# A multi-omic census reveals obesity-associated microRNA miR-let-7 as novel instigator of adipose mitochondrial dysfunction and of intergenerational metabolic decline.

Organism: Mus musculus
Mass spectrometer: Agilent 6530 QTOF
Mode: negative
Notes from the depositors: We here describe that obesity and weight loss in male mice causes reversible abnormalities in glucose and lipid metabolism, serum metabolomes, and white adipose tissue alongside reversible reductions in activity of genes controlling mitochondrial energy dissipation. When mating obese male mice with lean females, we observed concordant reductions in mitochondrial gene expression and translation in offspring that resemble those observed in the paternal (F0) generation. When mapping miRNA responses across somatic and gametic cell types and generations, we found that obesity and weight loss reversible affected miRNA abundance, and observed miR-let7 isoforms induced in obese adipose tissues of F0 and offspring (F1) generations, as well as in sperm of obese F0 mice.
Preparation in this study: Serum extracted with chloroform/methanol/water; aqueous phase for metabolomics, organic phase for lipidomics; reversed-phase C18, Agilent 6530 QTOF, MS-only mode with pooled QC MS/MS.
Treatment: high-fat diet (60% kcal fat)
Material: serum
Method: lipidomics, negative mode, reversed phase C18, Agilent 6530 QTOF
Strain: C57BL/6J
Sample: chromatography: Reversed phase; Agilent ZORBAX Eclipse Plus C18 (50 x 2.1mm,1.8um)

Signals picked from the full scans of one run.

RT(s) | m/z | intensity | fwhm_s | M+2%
385 | 908.546 | 1.2e3 | 4 | -
385 | 999.561 | 1.2e3 | 3 | -
385 | 311.174 | 1.1e3 | 6 | -
386 | 892.581 | 2.1e3 | 7 | -
386 | 227.203 | 2.1e3 | 56 | -
386 | 1078.554 | 1.6e3 | 7 | -
386 | 862.549 | 1.5e3 | 8 | -
386 | 277.186 | 2.8e3 | 74 | -
386 | 812.655 | 1.6e3 | 2 | -
386 | 974.571 | 1.5e3 | 9 | -
387 | 221.003 | 1.1e3 | 6 | -
387 | 545.458 | 2.5e3 | 8 | -
387 | 888.563 | 1.7e3 | 9 | -
387 | 531.445 | 1.4e3 | 7 | -
387 | 1117.683 | 1.4e3 | 10 | -
387 | 423.147 | 1.1e3 | 13 | -
388 | 217.124 | 1.9e3 | 6 | -
388 | 852.633 | 1.9e3 | 8 | -
388 | 564.534 | 1.5e3 | 8 | -
388 | 912.544 | 1.3e3 | 7 | -
388 | 755.588 | 1.9e3 | 2 | -
388 | 864.571 | 1.3e3 | 10 | -
388 | 353.210 | 1.3e3 | 16 | -
388 | 382.014 | 1.2e3 | 36 | -
388 | 906.675 | 1.1e3 | 4 | -
388 | 942.593 | 1.1e3 | 6 | -
389 | 998.568 | 2.9e3 | 8 | -
389 | 1080.568 | 1.6e3 | 7 | -
389 | 1104.580 | 1.5e3 | 9 | -
389 | 430.158 | 1.4e3 | 21 | -
389 | 1016.557 | 1.3e3 | 8 | -
389 | 1074.554 | 1.1e3 | 7 | -
389 | 353.208 | 1.7e3 | 11 | -
389 | 600.512 | 1.6e3 | 7 | -
389 | 1093.685 | 1.3e3 | 18 | -
389 | 861.608 | 1.2e3 | 3 | -
389 | 992.553 | 1.1e3 | 9 | -
389 | 530.465 | 1.1e3 | 16 | -
390 | 305.218 | 3.4e3 | 87 | -
390 | 1036.642 | 2.2e3 | 12 | -
390 | 1118.663 | 1.7e3 | 12 | -
390 | 319.233 | 1.4e3 | 46 | -
390 | 311.169 | 1.2e3 | 25 | -
390 | 910.548 | 1.2e3 | 5 | -
390 | 999.571 | 2.0e3 | 6 | -
390 | 225.010 | 1.7e3 | 8 | -
390 | 667.596 | 1.4e3 | 10 | -
391 | 622.475 | 2.9e3 | 5 | -
391 | 800.564 | 2.5e3 | 7 | -
391 | 755.581 | 2.1e3 | 7 | -
391 | 101.007 | 1.7e3 | 6 | -
391 | 171.100 | 1.5e3 | 5 | -
391 | 387.212 | 1.1e3 | 3 | -
391 | 181.073 | 2.0e3 | 31 | -
391 | 409.309 | 1.2e3 | 5 | -
392 | 956.660 | 2.2e3 | 7 | 35
392 | 269.092 | 2.2e3 | 43 | -
392 | 563.468 | 1.7e3 | 6 | -
392 | 878.647 | 2.0e3 | 7 | -
392 | 925.673 | 1.6e3 | 13 | -
392 | 1002.641 | 1.4e3 | 8 | -
393 | 794.573 | 1.7e3 | 7 | -
393 | 195.086 | 1.2e3 | 6 | -
393 | 932.695 | 1.2e3 | 8 | -
393 | 223.183 | 1.1e3 | 5 | -
394 | 924.672 | 3.3e3 | 8 | -
394 | 978.642 | 2.7e3 | 7 | -
394 | 746.553 | 1.9e3 | 17 | -
394 | 862.637 | 2.0e3 | 10 | -
394 | 802.577 | 1.8e3 | 7 | -
394 | 294.181 | 1.6e3 | 25 | -
394 | 1060.643 | 1.2e3 | 8 | -
394 | 826.639 | 1.2e3 | 8 | -
395 | 297.086 | 1.3e3 | 12 | -
395 | 1255.689 | 1.1e3 | 11 | -
396 | 943.653 | 1.3e3 | 3 | -
396 | 363.250 | 1.1e3 | 9 | -
396 | 1003.662 | 3.0e3 | 8 | 28
396 | 821.629 | 3.0e3 | 8 | 53
396 | 1085.667 | 2.2e3 | 6 | -
396 | 1173.685 | 2.0e3 | 10 | -
396 | 581.429 | 1.5e3 | 10 | -
396 | 926.670 | 1.3e3 | 5 | -
397 | 869.655 | 2.1e3 | 4 | -
397 | 138.022 | 1.5e3 | 22 | -
397 | 1167.669 | 1.7e3 | 8 | -
397 | 203.030 | 1.4e3 | 23 | -
397 | 833.644 | 1.3e3 | 15 | -
397 | 1249.668 | 1.1e3 | 9 | -
398 | 874.680 | 2.0e3 | 2 | -
398 | 531.442 | 1.1e3 | 8 | -
398 | 852.650 | 1.1e3 | 4 | -
398 | 234.979 | 1.2e3 | 31 | -
398 | 217.164 | 1.2e3 | 4 | -
399 | 352.215 | 2.0e3 | 75 | -
399 | 253.033 | 1.8e3 | 28 | -
399 | 723.523 | 1.6e3 | 7 | -
399 | 212.101 | 1.2e3 | 9 | -
399 | 832.648 | 2.5e3 | 9 | -
399 | 859.664 | 2.3e3 | 12 | -
